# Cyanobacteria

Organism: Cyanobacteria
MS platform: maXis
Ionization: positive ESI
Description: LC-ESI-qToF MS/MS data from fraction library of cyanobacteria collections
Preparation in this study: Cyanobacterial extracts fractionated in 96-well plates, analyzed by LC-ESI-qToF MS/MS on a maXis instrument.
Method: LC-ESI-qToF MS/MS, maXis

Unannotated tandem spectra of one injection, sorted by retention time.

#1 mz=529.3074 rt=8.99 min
ProductMz	I(rel) (%)
141.0868	50
177.1653	47
238.1494	50
258.8990	51
297.0438	72
315.2920	50
396.8780	54
403.2159	45
421.1003	46
430.9149	47
434.3720	45
444.9394	58
445.2200	46
446.2404	40
447.2053	59
447.7485	58
460.2290	45
461.2665	54
473.2289	47
474.2421	100
475.2107	46
490.2714	56
496.3139	60
505.2596	51
511.0063	46
527.3148	46
527.3933	61
527.7902	45

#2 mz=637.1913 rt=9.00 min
ProductMz	I(rel) (%)
226.9525	55
294.9341	16
301.2159	15
362.9338	27
430.9139	26
433.2386	16
464.2143	20
473.2393	20
477.2272	36
487.2100	16
491.2062	63
491.2937	15
492.2087	41
492.2445	18
493.2615	18
501.2278	65
502.2328	30
519.2411	91
520.2402	26
521.2412	17
523.2268	20
536.2422	100
537.2523	70
538.2479	30
563.2332	16
564.2294	28
565.2490	41
566.2548	15
570.3987	15
573.7980	15
575.2408	15
593.2764	22
595.1998	20
619.2564	28
620.2521	28
634.4669	16

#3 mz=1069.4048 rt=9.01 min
ProductMz	I(rel) (%)
175.1125	3
226.9603	5
263.2631	4
268.0842	4
277.1613	3
339.3836	3
339.7027	3
357.7891	5
362.9195	3
373.8113	3
377.0239	3
424.0747	3
435.2598	3
510.5155	3
510.5829	4
512.7802	3
533.2552	38
534.2552	17
534.7492	3
535.1010	4
535.2695	100
535.3941	3
535.5001	4
536.2734	54
536.3710	3
536.4078	3
537.2740	21
537.6423	3
538.2828	3
613.3939	4
727.2596	4
869.9932	3
978.7438	4
979.6407	3
1006.1457	3
1032.9469	3

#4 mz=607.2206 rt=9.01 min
ProductMz	I(rel) (%)
142.9392	20
153.0597	18
239.1577	24
274.0979	20
302.7067	23
366.2493	19
366.2836	20
396.2117	18
445.1935	20
446.2036	33
446.2457	20
447.2252	37
459.2159	28
460.2286	28
461.2323	41
477.2184	25
486.2024	18
490.2707	18
505.2376	22
506.2524	18
515.2441	34
521.2163	20
533.2578	100
534.2542	57
535.2664	60
535.5968	18
536.2664	57
536.6845	20
548.4935	21
550.2625	37
551.2646	20
561.2563	18
562.2719	23
577.8479	22
589.3067	18
604.8803	18

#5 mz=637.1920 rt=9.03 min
ProductMz	I(rel) (%)
158.9633	19
226.9531	43
342.8758	15
362.9276	58
396.2708	13
430.9156	42
437.1779	14
474.2361	15
475.2339	16
477.2238	19
478.2311	16
491.2104	41
492.2202	16
498.9072	15
501.2292	39
502.2279	35
503.2008	27
503.2473	36
504.2126	17
519.2391	65
520.2419	22
521.2635	27
524.2360	15
536.2381	100
537.2485	61
545.2150	16
563.2314	20
564.6464	14
565.2263	14
593.2606	13
610.7736	13
619.2529	51
620.2587	14
620.8797	14
634.4427	19
635.4517	24

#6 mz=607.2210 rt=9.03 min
ProductMz	I(rel) (%)
132.0851	29
184.8936	29
248.1363	21
264.2683	23
283.1411	22
301.1155	27
355.9122	23
388.2014	23
402.8476	21
407.1699	24
433.2063	23
434.2526	21
447.2145	28
452.2337	21
460.2210	56
461.2267	50
462.2239	30
464.2173	42
478.2243	41
478.4602	29
487.2565	25
506.3053	22
518.2320	31
522.2167	37
533.2542	90
534.2580	100
535.2701	100
536.2740	55
550.2554	86
550.9665	22
551.2574	69
552.2662	26
578.2429	25
586.1841	25
588.4755	21
588.5463	22

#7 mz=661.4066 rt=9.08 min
ProductMz	I(rel) (%)
162.9414	66
226.9555	58
243.0211	54
294.2475	61
301.1677	52
303.2716	69
325.1038	36
332.1984	63
361.2574	54
413.2821	70
427.3192	54
437.1890	60
438.8720	55
455.2555	52
458.8257	54
468.5466	66
508.2426	100
524.8081	72
525.4239	78
534.4691	60
575.2438	58
579.3185	76
582.7827	55
603.2271	52
605.2576	70
624.4130	60
659.2189	97

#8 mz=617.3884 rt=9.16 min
ProductMz	I(rel) (%)
126.0211	76
158.9642	83
208.0089	74
210.9070	67
218.1250	74
252.8715	65
257.2296	64
281.2989	65
294.2508	65
311.0402	83
377.2211	88
381.2951	91
413.7191	67
420.2208	65
434.1942	78
435.2800	62
436.2695	81
445.4556	64
447.2146	67
447.2597	65
449.2657	71
461.2494	84
462.2471	71
515.3165	64
517.2567	62
524.6301	93
551.2941	65
552.6877	62
556.7804	67
584.3884	67
585.2452	65
592.2949	62
597.3649	69
608.5575	86
614.4592	64
614.5219	100

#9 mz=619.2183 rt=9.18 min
ProductMz	I(rel) (%)
146.9964	15
226.9550	60
248.2366	15
263.1245	51
272.8304	15
276.2538	15
280.8948	15
296.9952	20
322.1353	16
366.2566	15
372.2889	19
416.1879	18
435.2548	33
447.2221	18
461.2928	18
463.0234	15
515.2504	17
533.2679	16
534.0450	16
535.2725	33
548.8287	18
549.2557	18
551.2600	18
574.8135	16
580.2405	20
582.4719	15
588.3932	20
591.3085	23
592.3079	18
600.4673	18
602.4492	19
605.2806	25
610.3622	16
613.8321	16
617.4567	100
617.6302	15

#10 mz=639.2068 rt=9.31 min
ProductMz	I(rel) (%)
288.9280	26
294.9477	24
318.7825	22
430.9184	47
431.9136	34
435.1019	23
451.2205	42
465.2238	34
478.2079	28
485.2393	22
486.2286	25
492.2222	26
492.2585	28
498.9069	39
503.2482	61
504.2472	27
505.2311	22
508.2758	38
520.2454	27
524.0101	22
528.9014	26
533.3326	22
535.2704	100
536.2768	25
551.2695	30
552.2715	54
553.2815	47
561.2535	51
562.2528	34
579.2545	44
621.2699	25
622.2745	31
624.4225	39
625.4717	22
635.2462	25
637.2745	50

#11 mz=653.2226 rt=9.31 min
ProductMz	I(rel) (%)
111.1187	9
148.0070	9
160.9226	9
209.1242	10
243.9465	8
265.0779	8
266.2394	10
284.1940	9
294.2336	8
307.0684	10
308.1961	9
455.5355	8
465.2264	28
466.2296	16
477.2589	9
479.2457	16
480.2493	20
507.1479	8
521.2499	16
531.2339	9
533.3684	18
537.2747	8
548.9130	9
565.2415	100
566.2483	41
567.2479	32
570.7693	9
576.2798	8
583.8206	8
588.2163	8
604.7675	9
621.2717	13
649.3912	9
649.8579	10
651.4166	9
651.5233	9

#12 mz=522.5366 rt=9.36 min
ProductMz	I(rel) (%)
177.1122	79
184.8884	72
200.8686	66
224.0561	80
252.8842	61
270.3232	49
294.8214	57
341.7640	74
395.2219	59
420.8264	59
451.8091	67
462.7308	89
464.2435	59
479.2856	72
486.8654	100
495.3301	71
519.3277	64
519.3594	87
519.8223	59
520.5735	48

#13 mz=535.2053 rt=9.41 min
ProductMz	I(rel) (%)
142.9416	8
151.0959	8
222.1235	9
226.9519	17
229.1496	9
256.1071	9
262.9337	9
278.1728	9
298.6821	9
308.9198	13
340.3559	9
344.1118	9
362.9250	11
371.0992	8
377.7972	9
401.3032	8
421.8026	9
429.1601	10
433.2384	9
435.2533	9
435.2929	9
436.2530	8
447.6805	8
448.2458	10
461.2683	10
464.7881	11
481.2946	8
493.3412	10
504.3109	8
505.2622	14
508.3005	12
532.3630	9
532.8638	9
533.1074	8
533.2557	100
533.3546	18

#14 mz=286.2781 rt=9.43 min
ProductMz	I(rel) (%)
102.8761	28
113.1462	34
121.0544	28
124.1376	27
124.8861	26
162.1722	38
173.1528	29
209.1154	27
217.1087	36
220.9333	60
223.0736	34
223.1985	27
240.9245	29
242.8438	29
242.9555	27
243.8840	28
247.0963	25
251.0544	28
252.1089	25
252.9155	32
254.2880	28
266.1872	25
268.2982	54
269.2943	29
271.1888	30
278.0132	47
284.2306	29
284.2965	100
284.3352	53

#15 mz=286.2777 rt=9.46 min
ProductMz	I(rel) (%)
77.8751	32
94.9997	46
123.0864	30
127.1474	34
128.1053	39
158.9650	39
172.9171	39
196.0565	29
202.8677	35
218.8779	37
220.9349	58
226.9502	30
227.1680	39
240.9337	34
242.2486	39
243.8827	37
243.9182	34
244.8797	30
245.1134	32
245.8931	34
246.7209	33
251.1269	29
251.2500	34
253.8786	46
266.1157	49
267.1916	36
268.3152	38
268.9090	32
276.9190	34
277.2039	51
284.2942	100
284.3354	64

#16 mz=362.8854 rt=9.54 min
ProductMz	I(rel) (%)
158.9664	31
159.9695	7
162.9997	7
179.0830	8
191.9121	7
226.1882	8
226.9541	100
234.7577	7
238.9791	8
247.1403	7
250.8559	9
250.8811	8
293.1404	7
314.8538	8
320.7543	8
333.6907	10
339.0681	7
353.6703	8
360.2373	28
361.2412	40
361.3148	5

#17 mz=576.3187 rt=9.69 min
ProductMz	I(rel) (%)
226.9530	48
235.1604	40
263.9674	25
288.9177	25
306.8987	27
320.2803	30
361.2304	27
371.2216	27
377.2091	29
430.9389	29
437.3507	23
439.2592	30
442.3015	28
443.9021	22
444.8788	44
502.9070	28
511.9146	26
526.8425	23
527.0441	23
537.4820	30
539.3571	25
540.3376	33
547.3561	40
553.3284	22
562.4821	29
565.3702	30
565.4080	32
566.4056	26
567.7723	22
573.3933	45
573.9033	50
574.4092	100
574.5027	27

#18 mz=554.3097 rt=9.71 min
ProductMz	I(rel) (%)
169.0551	35
173.1558	37
179.0993	33
226.9562	52
243.1733	39
332.2166	44
342.0255	35
364.0094	31
385.3718	37
397.8739	35
420.8843	44
424.8039	32
479.8945	30
486.6989	32
494.1351	31
512.2850	32
513.1799	39
514.9916	31
525.2918	41
528.1287	30
529.4973	43
537.9861	30
539.3628	45
543.8711	36
544.8732	41
551.2687	100
551.8942	42
552.2484	30
552.3701	51
552.7261	36
552.7906	34
554.3116	97

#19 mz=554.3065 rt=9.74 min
ProductMz	I(rel) (%)
133.0866	45
135.0502	44
200.9557	59
226.9505	57
276.9355	49
284.8181	48
403.2109	49
409.1319	63
415.0595	52
417.7403	49
420.8705	76
429.2668	49
441.2888	45
443.8138	45
460.2072	51
484.3249	52
502.8620	49
511.8918	47
512.8920	53
515.7947	48
519.3358	47
521.3109	48
537.5001	49
543.8859	67
544.3747	50
544.8765	49
550.6182	65
550.8353	47
551.3212	57
551.6254	99
551.8873	96
552.2236	46
552.2765	100
552.4026	84

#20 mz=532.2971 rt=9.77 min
ProductMz	I(rel) (%)
158.9613	49
226.9549	46
226.9819	49
262.9211	55
333.7848	44
362.9241	40
380.2766	48
380.7892	47
394.8412	65
394.8926	45
431.2318	54
453.7967	53
488.4819	54
496.3129	41
512.7836	64
521.3697	74
529.2026	60
529.3790	46
530.3868	100
530.4350	52
530.5267	66

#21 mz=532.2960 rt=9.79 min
ProductMz	I(rel) (%)
97.1066	37
155.0956	34
158.9716	76
211.9894	44
226.9546	48
227.2704	39
252.8809	37
268.0939	34
268.9681	34
298.1870	42
320.6832	35
349.7062	34
362.9247	93
398.9065	36
406.7485	34
423.6976	37
438.1299	39
439.8439	37
448.1356	39
453.7947	40
463.9518	37
489.7979	36
496.8373	33
521.3683	100
521.8699	69
522.3540	36
522.8716	47
529.1670	39
529.3227	40
529.3724	64
529.4160	38
529.8761	42
530.2665	34
530.2986	34
530.3746	59
530.5356	48

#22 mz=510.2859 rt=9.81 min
ProductMz	I(rel) (%)
136.0584	9
158.9624	12
174.9727	9
177.1675	9
188.1065	8
210.1241	9
226.9505	21
238.9082	8
243.1635	8
288.9192	9
306.9008	28
318.1535	8
331.2118	8
367.8162	9
369.1917	9
373.2031	14
380.2826	8
380.7818	9
395.2213	8
397.3849	8
430.9099	8
440.1691	8
441.2944	8
443.8727	10
449.7884	8
465.2899	8
466.2307	12
469.8048	8
499.3605	11
505.1055	11
507.3256	12
507.5821	8
507.8111	10
507.8588	11
508.3762	10
508.5812	100

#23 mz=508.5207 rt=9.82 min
ProductMz	I(rel) (%)
156.9925	69
195.1268	45
199.0809	51
210.1212	73
226.9473	100
242.8532	47
276.1578	70
292.7909	46
299.3048	53
306.8931	46
346.1268	70
358.1085	42
373.0916	45
384.7500	47
443.1852	42
451.2798	49
453.7907	49
477.7506	54
505.2373	43
505.7901	49
506.3723	58
506.5604	43

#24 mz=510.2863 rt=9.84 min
ProductMz	I(rel) (%)
188.1012	18
200.7867	16
221.1529	18
226.9536	39
232.1313	21
240.1160	15
263.1306	17
266.1874	15
305.2643	19
306.8969	15
320.6867	15
331.1143	15
351.0139	15
373.2228	15
373.7199	15
374.8741	24
394.2568	18
416.1841	17
442.8784	15
461.3444	17
493.2058	16
499.3614	25
499.8517	30
502.9877	15
503.3851	14
507.3578	15
507.4393	22
507.8641	23
508.3817	41
508.5811	100

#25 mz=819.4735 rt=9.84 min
ProductMz	I(rel) (%)
186.1408	34
202.0692	32
216.9243	25
250.0811	33
259.0973	25
259.2094	26
259.9438	37
279.2295	33
329.2155	32
397.1670	27
400.2353	27
410.3331	28
419.2108	29
444.8927	41
467.2632	36
525.3217	100
526.3182	34
527.3370	30
538.7983	27
539.2420	30
553.3631	38
608.7734	29
614.5379	30
617.8088	33
622.4979	27
649.3385	29
650.3685	24
655.2936	26
665.5598	33
670.2822	31
685.5289	26
721.2651	27
735.5223	28
747.3975	37
753.3898	26
783.5211	27

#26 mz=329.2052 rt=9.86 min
ProductMz	I(rel) (%)
111.1229	44
122.1037	26
137.1240	32
139.1382	33
175.9564	34
179.1817	26
190.8714	29
192.0391	30
199.0335	26
219.8895	35
230.2176	28
245.1668	34
245.8748	37
263.1231	37
267.2636	73
268.2727	30
269.2784	61
278.1065	33
285.2792	21
286.2816	100
287.2799	59
288.2958	39
303.2959	23
307.1942	37
312.3299	27
327.1890	27
327.2567	34
327.3403	31

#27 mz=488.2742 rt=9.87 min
ProductMz	I(rel) (%)
199.1318	54
210.1243	36
226.9541	38
294.9439	37
333.7637	44
369.2993	34
400.8131	37
408.3600	36
446.3677	38
449.1645	38
454.9454	52
455.8969	51
467.3495	35
477.8426	40
480.0119	47
485.3474	29
485.3819	57
486.2727	45
486.3605	100

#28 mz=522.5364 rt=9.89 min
ProductMz	I(rel) (%)
142.9393	74
184.0584	65
228.8274	47
249.1409	61
252.8810	54
284.2964	45
294.8999	68
320.8671	64
371.1990	53
384.3055	53
400.6935	55
411.8467	61
439.9191	59
488.3326	100
488.8324	84
489.0286	62
489.3148	57
489.3504	65
489.8310	72
493.6879	50
497.3034	69
502.3319	73
510.4436	59
519.3095	78
520.5972	35

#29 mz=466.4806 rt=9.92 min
ProductMz	I(rel) (%)
146.0978	59
155.1005	69
199.1289	53
214.2616	55
218.8930	85
226.9524	56
232.0454	49
239.1486	47
262.9532	46
267.2082	59
283.6910	46
294.2065	60
314.3298	49
322.3000	56
327.1998	71
331.0637	54
333.8619	49
370.6623	47
375.9619	59
389.3046	46
394.0435	54
401.1918	51
402.0773	55
402.7921	48
405.2927	56
405.3368	55
409.2333	48
413.0756	48
418.9624	49
425.3094	48
432.3247	48
445.1196	51
451.6779	53
458.0031	51
463.3141	100
463.4761	69

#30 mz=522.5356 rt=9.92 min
ProductMz	I(rel) (%)
183.0713	32
184.8939	28
185.8911	69
201.1254	30
252.8797	37
270.3201	26
271.3237	37
289.9102	44
320.8543	32
388.8649	37
413.2536	30
488.3387	41
488.8355	37
489.2972	34
489.3412	38
505.3119	34
520.5755	100

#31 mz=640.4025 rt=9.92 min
ProductMz	I(rel) (%)
209.7926	66
212.8133	47
216.1423	53
252.8683	57
283.2644	47
288.9180	72
316.1866	63
324.2541	49
350.2649	54
352.1039	58
352.6905	48
353.2252	57
368.2291	51
369.2458	48
376.2591	47
386.2434	92
465.2236	54
487.1773	56
510.7404	66
524.6712	49
531.2336	56
545.2725	52
547.2636	49
552.2410	57
569.3729	57
578.4681	65
587.4721	61
595.7898	71
599.4406	48
601.7709	68
604.9734	58
606.3597	56
622.4641	100
623.4223	52
637.3269	54
638.4412	49

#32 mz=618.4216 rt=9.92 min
ProductMz	I(rel) (%)
100.0393	17
125.0256	16
125.0933	15
130.0471	14
130.0662	15
139.0392	16
139.1147	16
148.0628	16
149.1401	20
150.1018	15
177.1280	18
187.1443	15
197.1902	18
234.0083	19
234.2824	19
240.2495	14
250.2103	23
274.1968	14
275.1996	18
292.2207	26
294.2406	16
310.2419	25
311.2207	100
312.2266	32
336.2520	16
346.2630	31
352.2159	14
373.2959	20
476.4339	16
582.4815	28
583.4767	23
600.4868	28
601.5084	15
604.7727	15
608.2630	14
618.4294	21

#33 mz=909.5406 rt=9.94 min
ProductMz	I(rel) (%)
158.9641	39
218.1660	31
226.9536	92
271.0285	44
297.9841	41
310.9066	34
327.0916	38
351.1257	33
362.9333	63
482.3606	33
494.5648	100
495.5758	91
496.5753	78
531.3347	37
568.9019	38
571.1830	35
651.0406	32
663.4559	35
691.5508	33
702.8570	32
702.9350	42
708.7573	39
718.7600	32
772.9539	35
773.4244	32
793.5650	32
796.7531	36
835.0715	33
863.3185	42
866.7550	37
881.3193	35
895.4987	32
905.6833	31

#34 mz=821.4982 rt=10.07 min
ProductMz	I(rel) (%)
134.9996	24
142.9416	23
158.9653	41
226.9522	100
231.0247	24
232.0013	25
313.2662	23
350.8201	25
362.9215	33
374.8858	30
430.9133	25
460.2806	27
466.5451	24
515.9041	23
528.2106	23
534.4872	23
541.8383	25
566.8929	23
630.4195	28
685.4614	23
686.7036	24
689.4120	31
697.3034	28
714.2849	23
715.7805	23
742.7795	26
744.2232	23
751.4492	24
753.6961	24
761.3549	23
769.7591	24
792.6630	24
816.0107	26
819.5047	49
819.5710	74
821.4906	42

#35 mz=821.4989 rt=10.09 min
ProductMz	I(rel) (%)
135.0457	49
158.9640	46
200.0314	50
201.0744	52
226.9527	100
230.9972	39
294.9338	38
346.2208	38
346.8605	39
349.2148	39
356.9155	46
357.1224	39
372.1695	40
390.8531	54
425.2843	47
430.9100	53
494.5591	46
539.2555	40
542.4218	45
557.4376	43
560.8924	43
567.8055	41
577.6182	44
579.2794	56
582.8011	46
583.3057	38
600.3161	40
700.4777	38
707.4276	53
731.4465	36
750.6165	36
753.5424	42
778.5807	47
790.8812	52
802.4376	46
818.5681	52

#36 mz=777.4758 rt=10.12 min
ProductMz	I(rel) (%)
142.9391	64
159.9769	74
180.9737	100
224.7505	76
252.8852	97
261.2127	60
265.2106	66
272.9487	93
273.0769	60
276.2404	62
279.9951	71
284.1870	72
284.9122	62
288.9142	64
302.2874	90
315.8146	60
450.8147	60
465.2255	64
465.3199	71
471.3332	74
495.2939	76
497.3120	97
498.3064	72
522.6116	67
551.7608	66
607.5014	72
675.4995	83
686.0599	69
707.4226	67
707.5120	88
712.2001	74
712.4338	62
733.3531	81
758.5883	62
766.3875	67
775.2461	78

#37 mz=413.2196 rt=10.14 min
ProductMz	I(rel) (%)
56.0563	23
109.1009	21
127.1092	18
130.8708	15
171.0039	16
190.9013	15
191.0168	16
191.0609	21
206.0839	16
216.1771	18
218.9898	15
227.1890	24
228.1080	17
231.2815	19
242.0906	20
257.8394	18
258.2742	16
267.2729	16
285.1575	16
301.1376	100
302.1455	17
306.2838	14
332.9673	18
336.3536	27
343.7127	19
343.8788	22
345.2422	15
347.7209	15
371.1556	39
373.2375	19
377.3712	15
390.7938	19
391.2346	17
410.4655	28
411.3071	51
411.4740	29

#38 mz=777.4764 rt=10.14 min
ProductMz	I(rel) (%)
158.9627	97
196.9438	55
200.9557	59
216.9299	53
224.1451	52
228.9626	60
303.1497	53
305.1700	59
309.1294	51
321.8423	59
362.9346	60
461.7543	52
480.5607	49
521.3155	70
522.2339	52
527.2632	51
533.7595	53
556.3146	58
563.5728	71
585.4514	52
625.4805	52
631.9086	48
644.4638	58
673.1445	60
677.8210	66
687.2489	48
688.5384	49
706.4269	100
706.5010	53
713.4541	49
716.4346	60
720.9435	51
733.6764	52
763.5411	53
774.5371	51
774.8634	51

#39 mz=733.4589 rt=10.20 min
ProductMz	I(rel) (%)
158.9614	75
184.8935	32
205.1050	36
226.9546	100
227.9487	28
262.9334	33
263.1207	34
266.2911	28
280.1613	29
337.1719	29
357.2163	32
358.2308	37
362.9269	49
382.2980	29
414.7677	27
419.2185	29
430.9082	32
452.3925	43
482.1329	28
491.7961	31
493.1212	29
515.1124	27
522.6025	28
554.4712	32
568.5596	48
571.2919	27
599.3457	30
601.5063	33
662.4764	32
670.5804	33
685.5907	32
729.5873	32
730.5452	28
731.2770	30
731.4240	36
731.5836	37

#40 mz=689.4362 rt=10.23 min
ProductMz	I(rel) (%)
135.0550	58
226.9534	91
233.0226	76
244.1952	55
252.2481	46
252.8840	51
298.9160	46
308.2509	71
347.0200	54
353.2586	46
362.9273	47
373.2956	80
412.1979	49
416.3058	55
421.8802	54
435.2845	49
465.3245	47
472.3842	75
481.5347	47
504.9357	47
534.2477	70
543.4840	82
609.4953	46
621.4313	57
633.5063	36
646.4675	68
653.5916	50
655.4717	59
669.6637	54
674.4890	45
686.4528	100
686.6682	41
686.7956	46
686.9991	54
687.4424	38
687.5966	61
